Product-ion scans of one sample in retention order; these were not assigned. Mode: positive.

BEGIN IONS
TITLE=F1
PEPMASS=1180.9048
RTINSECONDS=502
184.0697 23
366.1440 18
758.1263 15
778.8838 16
780.5493 100
781.5611 65
781.6653 14
782.5602 50
782.7166 13
783.5630 33
784.5630 16
809.6206 16
811.6390 15
842.6939 16
END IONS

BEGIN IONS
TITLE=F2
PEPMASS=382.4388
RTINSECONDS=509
90.8816 8
95.0827 9
121.1018 16
123.0799 14
125.0948 9
130.1606 13
157.0950 11
166.0690 12
177.1685 9
184.0712 8
186.2227 10
324.2212 8
380.4186 11
382.4351 100
END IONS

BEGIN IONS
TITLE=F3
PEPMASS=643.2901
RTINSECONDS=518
124.0430 11
133.0816 9
173.0773 11
195.1022 10
205.0842 10
213.1195 15
236.2296 11
262.1422 26
265.0744 10
297.0478 9
368.2957 10
454.1368 13
475.2691 11
643.2898 100
END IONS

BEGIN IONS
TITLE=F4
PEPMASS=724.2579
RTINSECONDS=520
177.1602 4
184.0723 100
185.0747 19
186.0766 8
579.5239 5
580.5258 7
668.4940 5
683.2280 34
684.2333 9
685.2245 19
686.2323 5
720.5850 8
721.5862 5
END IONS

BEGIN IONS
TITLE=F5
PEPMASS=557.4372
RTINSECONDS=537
124.0897 8
164.1161 8
181.1178 8
190.1220 12
208.1306 8
236.1276 53
237.1257 10
252.1249 10
254.1367 36
391.2847 11
448.2589 12
500.3606 9
555.4063 9
557.4374 100
END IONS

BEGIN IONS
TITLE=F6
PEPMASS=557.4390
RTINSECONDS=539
123.0865 11
155.1206 8
157.1922 8
190.1184 10
231.1615 9
235.1131 7
236.1268 21
237.1333 9
280.1523 13
280.2488 8
284.3165 8
286.3143 9
443.2953 12
557.4380 100
END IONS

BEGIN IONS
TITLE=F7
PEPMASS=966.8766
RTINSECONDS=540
177.0969 9
184.0768 10
349.2168 9
411.9817 10
494.5655 100
495.5684 24
573.3860 10
577.3608 10
621.2897 8
643.2905 19
644.3206 11
806.5599 8
808.5975 9
830.6082 8
END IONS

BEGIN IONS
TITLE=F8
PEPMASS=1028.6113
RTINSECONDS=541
405.3043 12
406.3378 10
407.2633 15
410.4690 30
411.3830 14
411.4685 12
413.2644 85
520.5045 21
521.5062 14
522.5091 10
621.3089 100
622.3125 40
643.2898 49
659.2663 47
END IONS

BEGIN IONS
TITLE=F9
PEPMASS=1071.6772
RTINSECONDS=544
117.0881 14
184.0685 29
219.1838 14
449.3105 19
451.3749 100
451.4445 14
452.3741 18
455.3585 18
494.5593 18
522.6027 18
643.2938 50
645.2929 14
786.6027 13
933.1528 15
END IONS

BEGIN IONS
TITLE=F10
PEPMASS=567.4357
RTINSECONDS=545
119.0686 12
129.0516 11
170.9637 10
174.1243 11
175.1120 16
202.1206 18
220.1317 33
221.1092 15
230.1180 12
248.1270 100
249.1290 25
266.1360 91
267.1455 19
284.3065 10
END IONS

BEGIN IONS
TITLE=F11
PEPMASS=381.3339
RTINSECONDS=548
95.0947 54
153.1316 52
177.1103 61
183.1177 57
184.0753 91
214.2525 59
223.2103 89
225.1359 67
238.0361 70
251.1570 59
270.3102 100
311.3098 59
338.3523 66
381.3286 77
END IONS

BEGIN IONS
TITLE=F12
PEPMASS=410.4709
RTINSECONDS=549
107.0882 6
124.1251 7
130.1197 6
142.9700 7
169.0821 6
184.0731 7
242.2825 7
264.2663 6
266.2814 6
333.3323 6
351.1996 6
405.8319 6
408.4550 11
410.4707 100
END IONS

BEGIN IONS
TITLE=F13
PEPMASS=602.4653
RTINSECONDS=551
107.0449 19
140.1510 25
183.0503 18
197.0844 19
211.0875 20
225.0732 100
226.0757 33
241.1032 18
276.1594 30
299.1519 19
304.1571 26
349.2874 21
539.2120 22
602.4694 86
END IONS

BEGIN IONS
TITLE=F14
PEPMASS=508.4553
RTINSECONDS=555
100.1131 43
117.0943 50
133.0849 99
138.0573 48
169.0844 45
174.1543 49
192.1455 45
239.1471 67
254.2829 47
258.2836 100
282.3142 72
382.2849 57
492.5444 61
506.5612 48
END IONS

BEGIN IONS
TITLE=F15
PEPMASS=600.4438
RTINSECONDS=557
133.0638 10
161.0581 8
179.0680 20
197.0795 11
207.0642 27
208.0656 16
225.0741 100
225.1292 8
226.0756 18
281.1353 14
282.1380 7
299.1482 10
341.3488 7
480.5282 8
END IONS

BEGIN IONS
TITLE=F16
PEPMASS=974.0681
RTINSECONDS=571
124.0896 6
255.1226 7
335.8665 5
377.7285 5
410.4741 5
480.5080 5
494.5633 100
495.5664 43
496.5648 10
520.3733 5
522.5975 5
539.3273 5
682.4930 5
845.4946 5
END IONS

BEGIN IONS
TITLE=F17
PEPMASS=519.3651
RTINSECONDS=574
109.0660 3
276.3192 3
277.1558 3
295.1161 10
295.1702 3
407.2390 51
407.3062 5
408.2437 14
410.2526 4
453.1634 3
463.2974 3
465.1962 3
480.5148 4
519.3636 100
END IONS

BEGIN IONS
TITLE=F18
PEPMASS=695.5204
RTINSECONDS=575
151.0893 6
184.0747 13
256.1324 8
274.1424 13
292.1467 8
302.1387 13
320.1479 100
321.1513 35
322.1480 8
338.1575 7
376.2112 8
394.2180 15
395.2332 6
692.4443 6
END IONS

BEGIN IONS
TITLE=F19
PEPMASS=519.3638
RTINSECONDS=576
109.0657 6
183.0586 6
264.2638 7
295.1117 10
334.1710 5
338.3519 5
407.0861 6
407.2401 39
408.2365 8
478.1556 5
480.5140 8
482.5383 5
517.3716 6
519.3649 100
END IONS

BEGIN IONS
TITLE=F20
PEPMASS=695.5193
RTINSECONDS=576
184.0724 33
200.1433 11
229.1469 10
256.1268 14
264.2692 11
274.1393 13
292.1561 11
302.1342 17
303.1384 12
320.1470 100
321.1499 56
338.1542 19
495.5540 11
552.4949 15
END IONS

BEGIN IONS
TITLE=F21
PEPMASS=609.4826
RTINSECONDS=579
125.0859 19
202.1201 21
204.1372 87
205.1430 22
220.1333 21
248.1228 34
250.1417 28
276.1220 100
277.1248 33
282.3150 41
283.3186 26
294.1381 21
350.1890 23
351.1997 29
END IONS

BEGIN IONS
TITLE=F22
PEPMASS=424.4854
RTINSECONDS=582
105.0716 11
125.0791 8
163.0118 8
178.1646 7
186.0829 7
200.2418 13
229.2733 8
237.2269 8
256.2764 9
270.3121 9
271.8110 7
326.3433 8
382.1844 7
424.4838 100
END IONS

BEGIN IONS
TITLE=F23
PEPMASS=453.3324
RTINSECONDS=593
187.0358 100
188.0410 15
189.0393 10
198.2205 6
205.0447 8
226.2509 20
226.2807 6
227.2524 8
228.0711 5
230.2432 14
254.2813 24
258.2826 7
282.3128 6
436.4822 28
END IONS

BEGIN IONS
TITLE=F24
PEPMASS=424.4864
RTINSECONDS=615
141.0869 4
166.1306 5
172.1746 4
174.2124 4
200.2280 4
214.2619 5
256.2704 4
284.2966 4
335.0078 4
359.7144 4
363.3606 4
376.2893 4
391.3675 5
424.4870 100
END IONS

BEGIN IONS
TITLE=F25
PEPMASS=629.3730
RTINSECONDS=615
127.1486 12
177.1051 11
205.1263 11
221.1393 10
231.1375 10
266.2719 12
301.2704 10
464.5267 13
515.4551 10
533.3849 10
552.3591 13
614.4011 11
627.6475 10
629.3711 100
END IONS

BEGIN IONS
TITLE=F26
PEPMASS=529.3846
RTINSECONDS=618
149.0608 10
255.2390 9
268.8530 10
270.2788 51
271.2783 10
283.2630 30
284.2585 9
298.3201 9
387.2993 13
437.8539 11
485.5248 9
526.5164 17
527.4373 11
529.3840 100
END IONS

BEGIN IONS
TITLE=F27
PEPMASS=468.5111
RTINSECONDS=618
196.2088 18
226.2509 28
228.2315 18
240.2643 27
241.2697 28
254.2820 62
258.2796 21
272.2939 23
282.0748 21
287.1736 27
291.2251 18
367.2969 19
466.5326 69
468.5150 100
END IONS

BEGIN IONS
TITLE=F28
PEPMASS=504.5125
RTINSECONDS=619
108.0900 13
113.0961 13
124.0990 14
187.0683 15
223.0851 13
228.2389 11
228.2719 10
242.2772 16
288.9973 12
321.0928 12
345.1053 11
494.9742 12
502.3247 10
504.5143 100
END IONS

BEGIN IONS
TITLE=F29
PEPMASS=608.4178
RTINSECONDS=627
158.1780 15
166.0958 22
169.1906 14
213.1603 15
264.2579 15
282.3172 21
284.2972 40
477.2911 13
482.5293 19
517.5399 26
520.5860 15
591.5433 16
606.6854 33
608.4178 100
END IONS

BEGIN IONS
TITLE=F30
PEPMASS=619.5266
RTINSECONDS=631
149.1145 9
155.1677 10
264.2720 9
268.2900 8
270.3321 9
315.0588 9
335.0609 9
381.3731 8
455.2950 9
509.2789 9
521.2179 13
523.2238 17
604.6353 10
619.5317 100
END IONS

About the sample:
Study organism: Pseudomonas aeruginosa group
MS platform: maXis
Study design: Sputum samples from people with cystic fibrosis, healthy controls and a control group were grown in artificial media mimicking the CF lung at different pH values. The design tests how medium pH affects the metabolome of the resulting cultures. Raw sputum samples are also included.
This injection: health: cystic fibrosis; material: sputum (uncultured)
Dataset: WinCF pH Experiments
Accession: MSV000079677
